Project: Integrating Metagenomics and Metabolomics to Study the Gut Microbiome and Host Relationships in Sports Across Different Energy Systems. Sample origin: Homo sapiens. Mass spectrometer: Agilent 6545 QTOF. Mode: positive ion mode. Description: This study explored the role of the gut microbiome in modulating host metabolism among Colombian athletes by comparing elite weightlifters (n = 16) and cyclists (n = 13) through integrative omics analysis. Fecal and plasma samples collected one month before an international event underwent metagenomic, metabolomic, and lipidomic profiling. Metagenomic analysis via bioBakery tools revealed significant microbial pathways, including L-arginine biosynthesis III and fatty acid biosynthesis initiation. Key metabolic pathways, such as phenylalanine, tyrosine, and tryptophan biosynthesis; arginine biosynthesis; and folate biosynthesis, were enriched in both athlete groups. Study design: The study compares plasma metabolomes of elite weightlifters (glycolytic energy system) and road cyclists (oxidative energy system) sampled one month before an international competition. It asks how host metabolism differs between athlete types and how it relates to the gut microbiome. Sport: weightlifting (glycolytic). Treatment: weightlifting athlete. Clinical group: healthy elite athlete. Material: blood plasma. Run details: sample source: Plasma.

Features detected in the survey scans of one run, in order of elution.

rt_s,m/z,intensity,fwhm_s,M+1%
838,807.630,1.4e3,36,-
838,931.496,1.4e3,38,-
838,579.499,1.1e3,13,-
839,706.473,2.2e3,9,47
839,730.537,2.0e3,26,-
839,491.373,1.8e3,7,-
839,817.592,1.7e3,26,-
839,473.363,1.5e3,6,-
839,459.306,1.4e3,8,-
839,740.561,1.2e3,16,-
839,570.457,1.1e3,13,-
840,790.575,5.2e3,22,-
840,820.584,2.2e3,35,62
840,177.112,1.7e3,86,-
840,798.627,1.6e3,26,-
840,392.315,1.5e3,9,-
840,863.513,1.3e3,9,-
840,820.629,1.2e3,7,-
840,575.502,1.2e3,13,-
841,450.319,5.1e3,6,-
841,509.380,4.4e3,5,-
841,428.339,3.2e3,8,-
841,429.339,2.5e3,5,-
841,501.396,2.1e3,4,-
841,864.489,1.8e3,9,-
841,773.652,1.3e3,5,-
842,584.489,1.5e3,6,-
843,81.070,6.1e3,5,-
843,141.091,5.3e3,4,-
843,587.216,4.9e3,4,-
843,99.081,4.6e3,4,-
843,251.128,4.6e3,4,-
843,247.133,4.3e3,4,-
843,187.097,4.3e3,4,-
843,99.044,4.1e3,4,-
843,57.070,3.8e3,5,-
843,57.034,3.7e3,5,-
843,544.362,3.4e3,4,-
843,187.112,3.3e3,4,-
843,103.039,3.2e3,4,-
843,117.055,3.2e3,4,-
843,120.057,2.8e3,4,-
843,115.075,2.7e3,4,-
843,662.448,2.6e3,9,-
843,93.070,2.6e3,4,-
843,150.112,2.5e3,4,-
843,69.034,2.4e3,4,-
843,97.065,2.1e3,7,-
843,131.086,1.4e3,11,-
843,546.347,1.2e3,5,-
844,109.064,7.9e3,5,-
844,77.039,6.1e3,6,-
844,169.086,5.8e3,4,-
844,107.086,5.6e3,6,-
844,194.118,5.2e3,71,-
844,135.081,5.1e3,5,-
844,123.080,5.1e3,5,-
844,85.029,4.8e3,4,-
844,69.070,4.7e3,6,-
844,117.070,4.2e3,4,-
844,333.170,4.2e3,4,-
844,95.085,3.7e3,9,-
844,83.086,3.4e3,4,-
844,255.175,3.0e3,4,-
844,134.127,2.9e3,4,-
844,55.054,2.9e3,8,-
844,335.186,2.7e3,4,-
844,143.107,2.7e3,4,-
844,102.091,2.4e3,25,-
844,543.343,2.4e3,4,-
844,511.285,2.0e3,4,-
844,165.091,1.7e3,7,-
844,141.113,1.7e3,30,-
844,117.091,1.7e3,5,-
844,67.054,1.6e3,7,-
844,185.133,1.1e3,5,-
845,118.122,1.2e3,6,-
846,297.083,6.9e3,4,-
846,746.567,4.5e3,30,64
846,149.045,3.5e3,5,-
846,207.033,2.5e3,9,-
846,118.967,2.2e3,33,-
846,223.170,2.0e3,24,-
847,449.363,4.7e3,5,38
847,618.420,2.4e3,8,-
848,489.356,7.5e3,5,-
848,702.538,4.1e3,9,-
848,415.321,3.7e3,5,-
848,299.258,2.6e3,5,-
848,505.350,1.6e3,16,-
848,504.343,1.5e3,7,-
849,263.237,2.9e3,18,-
849,524.453,1.9e3,12,-
849,904.526,1.2e3,6,-
849,679.509,1.2e3,19,-
850,344.263,3.5e3,6,-
850,781.615,2.0e3,22,-
850,797.653,1.5e3,11,-
850,441.298,1.2e3,4,-
850,826.548,1.1e3,10,-
